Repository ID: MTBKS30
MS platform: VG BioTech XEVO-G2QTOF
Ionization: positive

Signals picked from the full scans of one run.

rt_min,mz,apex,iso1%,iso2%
0.80,656.700,6.4e2,44,-
0.80,824.626,4.1e2,-,-
0.80,405.829,3.5e2,-,-
0.80,908.580,3.2e2,61,-
0.80,656.714,9.0e2,31,-
0.80,824.637,4.2e2,-,-
0.80,574.753,6.1e2,-,-
0.80,1414.349,3.2e2,-,-
0.80,740.661,5.6e2,-,-
0.80,796.629,4.0e2,-,-
0.81,908.606,3.3e2,-,-
0.81,1132.482,4.9e2,-,-
0.81,1089.495,5.0e2,-,-
0.81,1258.400,5.2e2,-,-
0.81,1173.455,6.9e2,99,-
0.81,1260.402,3.7e2,-,-
0.81,274.871,3.5e2,-,-
0.81,1382.353,3.5e2,-,-
0.82,1214.423,6.4e2,107,-
0.82,1301.393,4.8e2,-,-
0.82,923.563,4.2e2,-,-
0.82,879.590,3.2e2,-,-
0.82,207.889,8.9e2,-,-
0.82,376.802,7.7e2,-,-
0.82,796.605,7.1e2,-,-
0.82,1298.366,5.5e2,112,-
0.82,879.568,5.5e2,-,-
0.82,1173.424,5.2e2,-,-
0.82,1004.519,5.1e2,-,-
0.82,1090.453,4.0e2,-,-
0.82,1343.358,3.5e2,95,-
0.82,882.567,7.4e2,-,-
0.82,921.557,6.4e2,-,-
0.82,1468.298,6.1e2,71,-
0.82,922.538,5.7e2,-,-
0.82,1134.451,5.1e2,-,-
0.82,1259.409,5.0e2,-,-
0.82,630.690,4.6e2,-,-
0.82,123.928,3.3e2,-,-
0.82,1089.477,8.8e2,100,52
0.82,1130.449,8.0e2,-,-
0.82,1301.376,6.4e2,69,-
0.82,1175.432,5.5e2,-,-
0.82,1257.397,7.0e2,-,-
0.82,920.558,6.0e2,-,-
0.82,1218.424,5.5e2,-,-
0.82,1172.450,4.1e2,-,-
0.82,1008.521,3.4e2,-,-
0.82,1425.333,3.3e2,84,80
0.82,1469.331,3.3e2,-,-
0.83,922.554,8.5e2,44,-
0.83,376.808,7.5e2,-,-
0.83,1130.482,6.5e2,-,-
0.83,1298.386,5.5e2,112,-
0.83,1341.365,5.3e2,102,-
0.83,1173.445,7.3e2,89,-
0.83,1090.495,6.6e2,-,-
0.83,210.883,6.1e2,-,-
0.83,1302.385,4.6e2,-,-
0.83,1049.005,4.0e2,162,-
0.83,881.565,3.3e2,-,-
0.83,630.706,3.3e2,-,-
0.83,1259.395,5.6e2,-,-
0.83,545.737,5.5e2,-,-
0.83,878.598,6.6e2,-,-
0.83,966.524,4.9e2,-,-
0.83,1134.468,4.3e2,-,-
0.83,1130.437,3.7e2,-,-
0.83,1006.531,6.0e2,-,-
0.84,448.736,6.9e2,-,-
0.84,433.844,5.2e2,-,-
0.84,571.765,4.3e2,-,-
0.84,963.518,3.1e2,-,-
0.84,571.757,8.0e2,-,-
0.84,487.801,7.2e2,-,-
0.84,519.808,5.6e2,-,-
0.84,489.792,3.8e2,-,-
0.84,235.913,9.0e2,-,-
0.84,573.761,4.3e2,-,-
0.84,685.727,3.3e2,-,-
0.84,448.741,8.6e2,-,-
0.84,603.761,7.5e2,-,-
0.84,351.882,5.6e2,-,-
0.84,642.791,5.3e2,-,-
0.84,321.873,5.2e2,-,-
0.84,105.109,4.8e2,-,-
0.84,558.838,4.7e2,-,-
0.84,267.922,4.7e2,-,-
0.84,501.808,3.6e2,-,-
0.84,415.830,3.3e2,-,-
0.84,183.960,8.3e2,-,-
0.84,333.891,6.8e2,-,-
0.84,642.803,4.9e2,-,-
0.84,331.872,8.6e2,-,-
0.84,450.739,6.8e2,-,-
0.84,593.740,3.3e2,-,-
0.85,196.857,3.5e2,-,-
0.85,210.971,3.3e2,-,-
0.85,114.892,8.5e2,-,-
0.85,339.854,5.4e2,-,-
0.85,249.912,5.0e2,-,-
0.85,380.878,4.2e2,-,-
0.85,365.983,3.7e2,-,-
0.85,213.082,3.4e2,-,-
0.85,195.977,7.6e2,-,-
0.85,321.844,7.1e2,-,-
0.85,323.846,5.3e2,-,-
0.85,407.018,3.4e2,-,-
0.85,296.919,3.2e2,-,-
0.85,321.847,8.4e2,-,-
0.85,335.861,6.4e2,-,-
0.85,220.034,5.4e2,-,-
0.85,337.861,5.0e2,-,-
0.85,221.027,4.7e2,-,-
0.86,222.028,6.3e2,-,-
0.86,214.842,4.1e2,-,-
0.86,140.070,7.7e2,-,-
0.86,116.034,6.2e2,-,-
0.86,125.059,5.9e2,-,-
0.86,342.106,3.8e2,-,-
0.86,263.928,3.7e2,-,-
0.86,184.073,8.9e2,-,-
0.86,106.050,7.7e2,-,-
0.86,382.081,6.4e2,-,-
0.86,133.060,5.2e2,-,-
0.86,74.023,4.5e2,-,-
0.86,399.141,3.6e2,-,-
0.86,383.838,4.2e2,-,-
0.87,81.033,4.7e2,-,-
0.87,373.030,4.6e2,-,-
0.87,286.137,5.2e2,-,-
0.87,383.083,4.0e2,-,-
0.87,399.137,4.4e2,24,-
0.87,225.973,3.5e2,-,-
0.87,394.981,5.3e2,-,-
0.87,322.154,3.3e2,-,-
0.87,181.071,7.4e2,-,-
0.88,109.028,8.6e2,-,-
0.88,335.074,6.2e2,-,-
0.88,399.151,4.0e2,-,-
0.88,279.045,3.3e2,-,-
0.88,259.115,7.2e2,-,-
0.88,163.059,3.5e2,-,-
0.88,298.994,7.2e2,-,-
0.88,116.070,3.6e2,-,-
0.88,336.951,3.3e2,-,-
0.88,357.024,5.6e2,-,-
0.88,399.143,5.1e2,-,-
0.89,279.049,3.7e2,-,-
0.89,212.842,4.4e2,-,-
0.89,143.082,3.7e2,-,-
0.89,322.967,4.0e2,-,-
0.89,304.152,4.0e2,-,-
0.89,399.148,3.6e2,-,-
0.90,259.116,4.1e2,-,-
0.90,134.080,3.7e2,-,-
0.90,235.022,3.3e2,-,-
0.90,456.113,3.8e2,-,-
0.91,357.025,3.5e2,-,-
0.91,173.021,7.6e2,-,-
0.92,285.017,7.0e2,-,-
0.92,353.085,9.0e2,-,-
0.92,249.033,4.8e2,-,-
0.92,353.081,7.7e2,-,-
0.92,158.960,3.5e2,-,-
0.93,517.006,4.6e2,-,-
0.93,293.063,4.2e2,-,-
0.93,120.081,3.4e2,-,-
0.93,205.082,3.2e2,-,-
0.93,166.087,6.0e2,-,-
0.93,476.167,5.8e2,-,-
0.93,161.091,3.2e2,-,-
0.93,175.061,6.8e2,-,-
0.93,231.026,6.9e2,-,-
0.93,293.068,4.7e2,-,-
0.93,384.076,3.9e2,-,-
0.93,397.042,3.6e2,-,-
0.93,491.182,3.4e2,-,-
0.94,448.166,5.9e2,-,-
0.94,783.222,5.1e2,39,-
0.94,433.020,6.0e2,-,-
0.94,432.173,4.8e2,-,-
0.94,271.084,4.2e2,-,-
0.94,458.193,3.3e2,-,-
0.94,354.107,6.4e2,-,-
0.94,174.040,5.6e2,-,-
0.94,83.048,4.4e2,-,-
0.94,837.111,4.4e2,-,-
0.94,131.037,3.3e2,-,-
0.94,109.028,8.3e2,-,-
0.94,157.013,7.1e2,-,-
0.94,228.051,6.7e2,-,-
0.94,783.208,3.4e2,-,-
0.94,337.091,4.5e2,-,-
0.94,384.087,4.4e2,-,-
0.95,115.039,8.9e2,-,-
0.95,441.101,8.4e2,-,-
0.95,99.044,7.6e2,-,-
0.95,106.050,5.3e2,-,-
0.95,245.113,5.2e2,-,-
0.95,414.047,4.9e2,-,-
0.95,836.127,4.7e2,-,-
0.95,190.110,4.2e2,-,-
0.95,133.145,3.9e2,-,-
0.95,307.103,3.5e2,-,-
0.95,225.017,8.8e2,-,-
0.95,525.168,4.4e2,51,-
0.95,289.059,4.1e2,-,-
0.95,558.091,6.5e2,47,-
0.95,194.073,6.1e2,-,-
0.95,344.134,5.3e2,-,-
0.95,276.119,4.9e2,-,-
0.95,185.129,4.4e2,-,-
0.95,131.033,3.7e2,-,-
0.95,190.106,6.4e2,-,-
0.95,149.062,5.4e2,-,-
0.95,577.108,4.4e2,-,-
0.95,354.101,4.4e2,-,-
0.95,686.251,4.2e2,-,-
0.95,622.167,3.9e2,-,-
0.95,482.108,7.7e2,-,-
0.95,289.092,7.5e2,-,-
0.95,124.039,6.4e2,-,-
0.95,306.005,4.8e2,-,-
0.95,101.060,4.5e2,-,-
0.95,775.140,4.0e2,-,-
0.95,516.185,3.3e2,-,-
0.95,146.117,3.1e2,-,-
0.95,883.259,6.2e2,-,-
0.95,664.114,5.6e2,-,-
0.95,219.097,5.5e2,-,-
0.95,121.029,4.6e2,-,-
0.95,783.207,4.3e2,50,-
0.95,414.051,3.5e2,-,-
0.96,204.086,7.3e2,-,-
0.96,231.098,6.8e2,-,-
0.96,130.086,5.1e2,-,-
0.96,277.973,4.1e2,-,-
0.96,271.081,5.3e2,-,-
0.96,205.118,4.9e2,-,-
0.96,336.012,4.0e2,-,-
0.96,361.135,3.6e2,-,-
0.96,448.162,3.5e2,-,-
0.96,70.065,3.4e2,-,-
0.96,245.116,7.4e2,-,-
0.96,337.088,6.1e2,28,38
0.96,143.033,6.0e2,-,-
0.96,482.098,5.0e2,-,-
0.96,241.156,4.7e2,-,-
0.96,410.011,3.7e2,28,-
0.96,173.125,3.4e2,-,-
0.96,348.073,6.6e2,-,-
0.96,289.056,5.8e2,-,-
0.96,306.009,4.2e2,-,-
0.96,131.126,3.9e2,-,-
0.96,150.077,3.4e2,-,-
0.96,335.074,8.7e2,-,-
0.96,576.098,8.7e2,46,-
0.96,739.151,7.7e2,-,-
0.96,397.039,6.9e2,19,-
0.96,414.040,5.5e2,-,-
0.96,723.197,5.3e2,-,-
0.96,182.082,3.9e2,-,-
0.96,307.082,3.6e2,-,-
0.96,381.010,3.5e2,-,-
0.96,493.999,3.2e2,-,-
0.97,343.114,4.8e2,-,-
0.97,348.069,6.7e2,-,-
0.97,158.118,4.1e2,-,-
0.97,175.024,4.8e2,-,-
0.97,324.012,4.0e2,-,-
0.97,838.129,3.6e2,-,-
0.97,233.980,3.5e2,-,-
0.97,72.080,6.6e2,-,-
0.97,181.048,3.4e2,-,-
0.97,115.039,6.0e2,-,-
0.97,354.112,4.4e2,-,-
0.97,246.057,4.2e2,-,-
0.97,256.078,4.1e2,-,-
0.97,384.082,3.8e2,-,-
0.98,230.991,6.1e2,-,-
0.98,128.070,7.5e2,-,-
0.98,354.106,4.8e2,40,-
0.98,324.017,4.5e2,-,-
0.98,133.138,4.1e2,-,-
0.98,335.077,5.4e2,-,-
0.98,531.067,5.1e2,-,-
0.98,368.002,4.7e2,-,-
0.98,186.112,7.8e2,-,-
0.98,346.050,5.1e2,-,-
0.98,176.091,3.9e2,-,-
0.99,322.975,6.6e2,-,-
0.99,72.081,8.4e2,-,-
0.99,337.094,3.9e2,-,-
0.99,461.198,3.7e2,-,-
0.99,278.973,3.7e2,-,-
0.99,277.032,8.6e2,-,-
0.99,128.073,4.8e2,-,-
0.99,323.973,3.2e2,-,-
0.99,433.014,3.9e2,-,-
0.99,229.978,3.2e2,-,-
0.99,130.087,3.1e2,-,-
0.99,837.120,5.8e2,-,-
1.00,205.948,4.2e2,-,-
1.00,230.988,7.1e2,-,-
1.00,495.024,6.6e2,-,-
1.00,229.974,3.8e2,-,-
1.00,198.145,8.9e2,-,-
1.00,89.023,5.9e2,-,-
1.00,381.011,3.8e2,-,-
1.00,231.966,3.2e2,-,-
1.00,368.007,3.4e2,-,-
1.01,463.057,3.4e2,-,-
1.01,138.051,3.2e2,-,-
1.01,837.149,3.6e2,-,-
1.01,278.977,3.6e2,-,-
1.01,291.022,5.7e2,-,-
1.01,141.959,4.0e2,-,-
1.01,305.998,3.2e2,-,-
1.01,231.969,3.8e2,-,-
1.01,286.925,3.7e2,-,-
1.02,172.060,4.9e2,-,-
1.02,495.010,8.3e2,-,-
1.02,190.106,4.0e2,-,-
1.02,335.074,4.7e2,-,-
1.03,405.011,6.2e2,14,-
1.03,176.092,3.3e2,-,-
1.03,138.054,3.3e2,-,-
1.03,189.039,6.6e2,-,-
1.03,172.058,3.9e2,-,-
1.04,147.073,4.0e2,-,-
1.04,278.973,3.2e2,-,-
1.04,324.016,3.1e2,-,-
1.04,172.061,4.6e2,-,-
1.05,177.035,7.1e2,-,-
1.05,495.016,5.5e2,-,-
1.05,229.972,4.2e2,-,-
1.05,286.921,5.2e2,-,-
1.05,495.006,4.0e2,-,-
1.05,285.916,3.2e2,-,-
1.05,277.035,4.4e2,-,-
1.05,128.104,3.4e2,-,-
1.08,128.949,3.8e2,-,-
1.08,128.952,3.3e2,-,-
1.08,278.975,6.3e2,-,-
1.08,231.967,5.6e2,-,-
1.08,177.955,3.2e2,-,-
1.09,286.916,6.4e2,-,-
1.09,159.944,3.3e2,-,-
1.09,277.031,4.0e2,-,-
1.09,405.005,3.8e2,-,-
1.09,231.964,5.9e2,-,-
1.10,131.033,4.9e2,-,-
1.10,277.936,8.8e2,-,-
1.10,231.968,5.8e2,-,-
1.10,263.014,7.6e2,-,-
1.11,172.060,4.6e2,-,-
1.11,206.954,3.8e2,-,-
1.11,379.967,3.3e2,-,-
1.11,177.038,5.4e2,-,-
1.11,286.918,7.5e2,-,-
1.11,141.017,6.3e2,-,-
1.12,179.049,8.8e2,-,-
1.12,335.981,7.6e2,-,-
1.12,405.004,3.9e2,-,-
1.12,157.024,3.7e2,-,-
1.12,291.022,3.2e2,-,-
1.12,101.023,4.1e2,-,-
1.12,310.086,3.8e2,-,-
1.13,177.957,4.1e2,-,-
1.13,162.021,3.5e2,-,-
1.13,380.970,3.6e2,-,-
1.13,379.968,6.1e2,-,-
1.13,172.058,3.6e2,-,-
1.14,263.017,5.6e2,-,-
1.14,150.057,4.6e2,-,-
1.14,285.907,3.4e2,-,-
1.14,309.098,5.1e2,-,-
1.15,321.961,6.9e2,-,-
1.15,141.957,7.1e2,-,-
1.15,263.014,4.6e2,-,-
1.15,229.972,4.0e2,-,-
1.15,379.961,4.7e2,-,-
1.15,363.975,3.2e2,-,-
1.16,95.013,7.2e2,-,-
1.16,277.939,5.1e2,-,-
1.16,113.964,4.5e2,-,-
1.16,379.974,4.1e2,-,-
1.16,344.923,3.2e2,-,-
1.16,263.951,3.1e2,-,-
1.17,380.970,3.9e2,-,-
1.17,131.034,5.2e2,-,-
1.17,309.097,4.1e2,-,-
1.17,150.059,3.8e2,-,-
1.17,131.031,3.9e2,-,-
1.17,242.979,3.2e2,-,-
1.17,335.943,5.2e2,-,-
1.17,437.979,3.9e2,-,-
1.17,130.967,4.0e2,-,-
1.18,309.093,5.5e2,-,-
